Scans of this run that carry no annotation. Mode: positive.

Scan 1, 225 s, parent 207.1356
strong (>30%): 105.068 166.048 171.135 207.132
medium (5-30%): 101.065 106.008 109.092 149.130 164.117 167.057 184.036 189.122 189.156 191.768 193.120

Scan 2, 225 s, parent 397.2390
strong (>30%): 395.219 397.236
medium (5-30%): 114.087 143.035 149.045 183.948 191.101 193.942 199.041 200.980 201.922 204.938 206.922 220.071 223.055 225.146 226.050 235.059 237.084 247.146 248.967 253.060 268.152 271.142 284.160 286.083 296.216 298.859 303.229 315.067 327.162 352.867 355.262 379.137 379.226 395.303

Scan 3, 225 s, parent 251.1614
strong (>30%): 251.162
medium (5-30%): 101.060 117.090 123.055 125.020 135.113 137.081 141.125 148.002 167.037 172.113 183.174 185.048 191.106 193.037 200.099 211.128 213.077 215.148 217.158 223.100 223.208 233.136 235.064 235.170 237.080 239.125 249.143
weak (<5%): 137.132 181.039 209.191 215.081 216.148 218.169 219.114 234.954

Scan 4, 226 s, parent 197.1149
strong (>30%): 97.128 119.085 124.094 136.076 139.112 154.085 155.111 155.142 161.131 171.009 173.996 179.014 179.186 180.132 181.159
medium (5-30%): 81.067 182.127

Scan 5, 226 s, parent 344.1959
strong (>30%): 200.099 263.143 264.147
medium (5-30%): 115.098 126.096 131.035 149.046 150.044 158.050 158.072 167.055 168.038 169.122 173.081 182.088 187.116 190.952 191.094 195.105 202.098 210.106 220.057 221.102 222.081 230.101 231.083 232.086 239.119 255.092 267.195 284.160 295.083 301.123 309.201 324.235 325.256

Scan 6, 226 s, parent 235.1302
strong (>30%): 235.128
medium (5-30%): 91.057 101.056 118.000 121.098 131.085 133.013 139.111 149.009 150.975 153.027 157.065 157.121 163.072 165.004 168.070 175.135 177.071 177.101 181.156 193.120 195.048 197.116 199.176 209.081 217.180 219.140
weak (<5%): 138.034 189.158 191.979 217.144 229.008

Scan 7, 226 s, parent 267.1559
strong (>30%): 267.158
medium (5-30%): 97.104 109.070 125.021 154.985 157.106 158.051 163.025 165.191 167.029 173.102 181.044 181.123 185.048 195.101 196.115 203.182 204.117 207.090 209.153 211.105 213.132 213.182 219.073 221.090 225.065 229.060 229.092 231.133 231.191 237.080 247.140 249.138 249.185 251.198 265.125

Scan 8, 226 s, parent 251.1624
strong (>30%): 251.163
medium (5-30%): 96.088 107.109 114.088 114.954 118.091 136.074 139.033 149.129 150.111 167.070 168.035 172.119 174.996 177.028 180.082 181.047 182.118 193.061 193.120 215.144 216.152 221.068 221.128 231.052 233.160 233.187 234.112 235.171 235.206 237.095 247.113 249.148
weak (<5%): 217.071 219.076 245.099

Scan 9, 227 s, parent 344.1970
strong (>30%): 200.098 263.144
medium (5-30%): 79.985 158.052 191.095 191.188 201.098 202.095 209.169 212.088 239.118 264.152 269.318 323.117 325.260 327.260
weak (<5%): 114.099 124.003 130.026 135.113 145.103 173.085 175.110 182.088 183.085 188.081 206.099 245.099 246.045 251.185 256.093 262.144 276.114 305.140 325.180 327.141

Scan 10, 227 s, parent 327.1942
strong (>30%): 243.100
medium (5-30%): 156.988 175.002 193.010 207.077 225.090 226.090 241.106 241.129 244.104 261.114 265.076 283.083 283.156 285.150 309.186 325.192
weak (<5%): 114.089 139.145 157.099 166.869 171.026 175.069 179.095 193.120 211.063 223.095 245.097 248.123 263.229 266.080 269.080 277.088 286.148 307.223 325.264

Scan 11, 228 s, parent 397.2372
strong (>30%): 395.222 397.242
medium (5-30%): 114.094 253.102 270.135 273.119 312.112 343.184 360.286 377.219 395.169
weak (<5%): 137.060 190.911 209.149 227.108 230.924 235.044 242.096 242.922 247.169 253.131 256.042 257.114 283.150 287.160 291.200 313.083 313.111 321.127 327.215 342.154 354.161 357.118 378.245 381.235 395.272

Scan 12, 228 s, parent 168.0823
strong (>30%): 96.031 102.970 109.100 115.008 133.016 152.083
medium (5-30%): 74.974 75.024 93.069 95.085 99.078 116.049 126.063 127.049 149.130 150.063 151.026 151.058 151.103 151.146 152.987 153.044
weak (<5%): 96.076

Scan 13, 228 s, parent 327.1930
strong (>30%): 243.101
medium (5-30%): 174.997 193.015 241.103 244.105 255.092 261.111 285.148 287.144 293.216 325.199
weak (<5%): 114.093 137.096 152.967 156.989 164.095 191.087 199.056 207.076 249.147 262.112 266.082 267.149 283.145 289.153 291.264 303.163 309.193 325.265

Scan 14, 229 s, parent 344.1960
strong (>30%): 200.101 263.143
medium (5-30%): 96.988 109.101 140.040 149.046 158.053 161.039 170.050 173.084 182.089 191.094 192.090 209.152 230.116 245.144 264.142 272.149 287.125 309.201 310.220 323.116 325.254 326.262 327.272 342.212
weak (<5%): 150.042 177.133 187.124 191.218 197.112 244.259 254.140 263.264 287.005 344.198

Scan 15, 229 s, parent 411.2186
strong (>30%): 409.205 411.217
medium (5-30%): 199.099 215.003 265.076 283.096 349.264 367.050 367.136 367.191 369.181 391.196
weak (<5%): 127.093 190.038 230.994 235.004 260.103 266.097 271.126 285.074 285.109 286.183 287.075 287.261 301.086 313.077 315.122 319.157 321.094 324.919 331.176 365.179 370.186 379.277 393.214 401.157

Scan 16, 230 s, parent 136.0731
strong (>30%): 136.075
medium (5-30%): 107.089 118.946

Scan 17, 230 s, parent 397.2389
strong (>30%): 395.224 397.238
medium (5-30%): 171.091 195.160 200.072 239.158 241.066 241.110 243.868 256.116 263.165 290.172 293.085 295.100 314.005 316.160 318.938 329.054 337.207 353.175 379.208
weak (<5%): 109.908 131.165 227.004 253.118 261.105 276.002 298.038 305.199 329.084 335.233 337.171 338.168 342.238 359.263 379.144

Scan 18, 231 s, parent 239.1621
strong (>30%): 200.098 239.162
medium (5-30%): 96.084 106.998 121.102 123.114 125.027 127.074 149.043 158.056 165.089 168.114 179.146 185.089 191.094 203.182 223.141 223.180 229.125
weak (<5%): 157.107 164.078 171.016 182.081 192.009 194.989 202.042 209.103 221.149 221.190 237.082

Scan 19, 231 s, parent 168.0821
strong (>30%): 83.093 95.086 115.004 116.050 125.051 131.086 149.146 151.083 151.111 151.147 157.068
medium (5-30%): 149.853 151.065 152.986
weak (<5%): 111.075

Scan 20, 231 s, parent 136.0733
strong (>30%): 136.072
medium (5-30%): 93.048 95.013 125.053

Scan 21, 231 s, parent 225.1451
strong (>30%): 215.103 225.145
medium (5-30%): 93.068 95.051 111.044 111.118 114.090 119.000 119.084 121.070 149.069 151.129 162.988 167.056 171.002 172.017 179.177 181.111 183.022 185.025 185.155 186.105 189.039 189.163 191.147 191.178 192.155 200.097 201.098 207.220
weak (<5%): 124.079

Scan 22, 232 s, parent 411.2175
strong (>30%): 409.203 411.217
medium (5-30%): 171.013 247.065 250.131 255.097 265.079 283.090 285.085 334.242 367.193 369.187 393.203
weak (<5%): 162.984 179.100 194.044 196.993 201.042 214.980 216.002 220.979 253.139 256.119 287.903 290.121 319.095 327.116 357.239 364.195 368.264 372.202 379.267 395.273 396.314 398.109 409.270

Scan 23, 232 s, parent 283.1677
strong (>30%): 191.095 200.098 241.109 243.098 263.143 265.075 265.189
medium (5-30%): 133.013 140.041 142.983 150.972 158.047 161.016 162.054 164.077 167.145 179.047 186.998 192.091 195.098 203.084 204.096 229.064 231.181 239.113 246.213 247.000 247.175 264.144 265.254 266.079 272.147 276.170 281.146 281.171 281.247

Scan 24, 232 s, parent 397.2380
strong (>30%): 395.220 397.240
medium (5-30%): 173.037 233.931 251.094 257.055 267.124 352.943 363.299 375.129 378.206 381.200 395.160
weak (<5%): 110.101 114.090 163.114 165.036 179.108 184.139 185.013 195.096 209.118 215.196 226.147 249.100 255.125 295.101 296.093 301.134 307.153 314.150 325.165 337.139 379.202 379.226 380.355

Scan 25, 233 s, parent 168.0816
strong (>30%): 95.085 107.089 109.100 115.006 116.049 126.059 149.096 149.136 151.097
medium (5-30%): 105.037 110.070 133.019 133.103 152.024

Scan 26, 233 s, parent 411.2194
strong (>30%): 369.187 409.202 411.214
medium (5-30%): 101.055 218.987 241.132 247.072 250.160 255.094 256.010 265.077 269.134 283.092 285.093 297.241 319.147 355.166 367.190 368.201 370.190 387.208 392.213
weak (<5%): 217.075 248.072 251.000 280.224 284.091 291.198 313.149 315.148 319.094 354.135 358.300 366.024 369.123 369.237

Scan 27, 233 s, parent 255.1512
strong (>30%): 109.112 111.084 123.114 125.092 147.125 151.113 153.031 155.106 160.995 163.027 170.013 173.123 179.190 180.127 183.085 183.129 196.058 197.061 201.059 203.177 210.030 214.112 215.006 215.022 219.079 219.176 219.216 237.080 237.187 239.111 239.169 239.235

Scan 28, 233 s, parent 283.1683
strong (>30%): 83.085 156.986 158.051 171.016 191.093 200.102 242.100 263.141 265.083 265.178 281.177 281.209 281.250
medium (5-30%): 85.064 99.043 137.093 139.039 157.004 163.119 173.137 175.000 177.086 180.981 195.098 197.133 209.106 209.119 228.986 229.165 237.081 239.112 252.178 254.123 255.089 265.259 267.125

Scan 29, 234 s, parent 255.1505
strong (>30%): 95.004 95.084 97.102 99.044 101.095 111.073 111.115 123.083 127.109 138.100 139.113 141.092 150.955 163.115 164.032 167.142 168.982 170.072 179.031 184.103 187.068 191.957 192.115 193.108 195.137 197.153 201.066 201.163 210.043 235.073 237.076 237.145 237.190 239.118 240.193 242.108

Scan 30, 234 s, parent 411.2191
strong (>30%): 409.204 411.219
medium (5-30%): 198.994 215.000 238.101 255.093 265.076 265.135 266.082 266.920 267.087 283.088 284.089 285.094 286.090 297.256 299.256 301.136 367.186 368.195 369.191 370.186 386.203 387.200 391.194 393.203 409.257
weak (<5%): 197.989 201.004 216.990 230.997 232.993 256.914 284.117 292.135 346.022

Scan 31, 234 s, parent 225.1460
strong (>30%): 109.101 159.106 225.144
medium (5-30%): 95.089 97.105 99.009 99.041 107.085 109.066 125.061 137.095 139.170 167.144 168.982 170.996 181.037 185.103 197.022 203.065 203.114 206.086 207.140 207.214 209.035 209.160

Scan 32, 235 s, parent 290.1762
strong (>30%): 149.047 200.100 263.144
medium (5-30%): 95.050 97.998 101.060 125.063 132.053 140.041 158.044 163.112 165.008 173.085 173.110 187.076 191.092 193.999 197.060 199.081 203.155 207.137 212.092 221.076 235.200 245.106 247.083 249.018 254.137 254.169 255.095 255.156 262.163 271.138 271.169 272.175 273.134

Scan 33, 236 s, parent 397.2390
strong (>30%): 395.224 397.239
medium (5-30%): 209.192 219.044 297.130 311.054 378.266 379.227
weak (<5%): 115.074 157.065 193.769 202.967 204.145 237.169 242.938 251.090 253.049 255.098 256.140 262.913 269.051 283.163 295.158 311.004 315.004 323.236 329.291 333.029 346.148 357.194 361.192 377.206 378.030 379.137 379.194 380.300

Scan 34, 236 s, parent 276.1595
strong (>30%): 95.015 95.087 105.070 113.061 116.968 163.150 168.996 184.123 189.052 194.112 197.190 199.166 200.093 201.059 205.056 207.055 213.113 234.069 236.041 240.166 242.112 243.179 244.139 249.739 255.091 257.154 257.246 259.119 263.057 274.262
medium (5-30%): 99.079 203.059 233.076 239.151 239.231 241.157

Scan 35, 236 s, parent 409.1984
strong (>30%): 409.204
medium (5-30%): 101.063 142.088 144.966 153.125 154.940 165.054 181.123 189.076 201.133 215.028 223.165 229.048 233.040 265.078 269.142 278.901 285.088 295.227 311.156 319.201 323.150 323.175 325.147 349.078 354.057 354.211 367.201 369.143 369.200 380.211 387.148 389.115 391.080 407.195 407.316

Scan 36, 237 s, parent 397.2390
strong (>30%): 395.222 397.238
medium (5-30%): 98.973 130.097 131.000 162.074 164.038 195.067 223.118 251.202 262.158 277.111 285.169 293.088 303.083 321.212 323.152 341.183 351.059 353.181 359.270 363.250 367.185 374.982 377.215 378.318 379.055 379.145 379.232 381.247
weak (<5%): 181.140 301.246 307.203 308.260 345.187 371.188

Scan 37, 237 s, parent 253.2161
strong (>30%): 253.216
medium (5-30%): 83.089 99.077 99.092 109.099 123.114 125.099 135.114 139.112 142.068 150.065 161.132 163.145 176.100 193.053 201.063 205.046 207.212 211.014 211.128 212.117 213.188 217.073 218.082 219.067 222.136 235.097 235.136 235.161 237.028 237.078 237.222 237.249 238.099 243.094 251.194

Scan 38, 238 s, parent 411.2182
strong (>30%): 409.208 411.217
medium (5-30%): 111.087 157.087 180.984 200.995 207.092 223.126 226.144 229.139 235.092 238.215 243.057 255.096 259.121 284.086 287.165 297.095 301.098 307.116 311.111 315.154 326.948 327.118 327.185 331.207 337.169 339.195 350.148 350.196 365.179 367.077 367.874 369.187 393.200 396.145

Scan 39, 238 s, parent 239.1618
strong (>30%): 200.098 221.153 223.173 237.185
medium (5-30%): 91.053 101.059 109.062 118.946 123.084 137.008 139.073 154.994 156.018 157.163 163.078 167.145 178.104 178.984 179.108 180.131 182.969 193.122 198.096 201.042 216.059 221.187 222.159 223.117 224.138

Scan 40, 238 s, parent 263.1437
strong (>30%): 179.023 181.041 223.088
medium (5-30%): 97.067 105.071 116.049 129.091 137.978 149.088 149.133 161.013 161.082 163.010 163.029 167.139 173.082 174.136 175.113 183.029 192.089 200.103 201.057 203.176 206.099 207.116 211.128 221.005 221.077 227.139 229.165 230.145 238.993 243.106 245.180 247.218 257.093

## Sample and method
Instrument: maXis
Study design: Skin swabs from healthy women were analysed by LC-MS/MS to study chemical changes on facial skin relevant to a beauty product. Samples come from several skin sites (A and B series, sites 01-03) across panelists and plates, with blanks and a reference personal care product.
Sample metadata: method: C18 reverse phase, ESI positive, maXis; run type: blank
Study: Shiseido skin samples
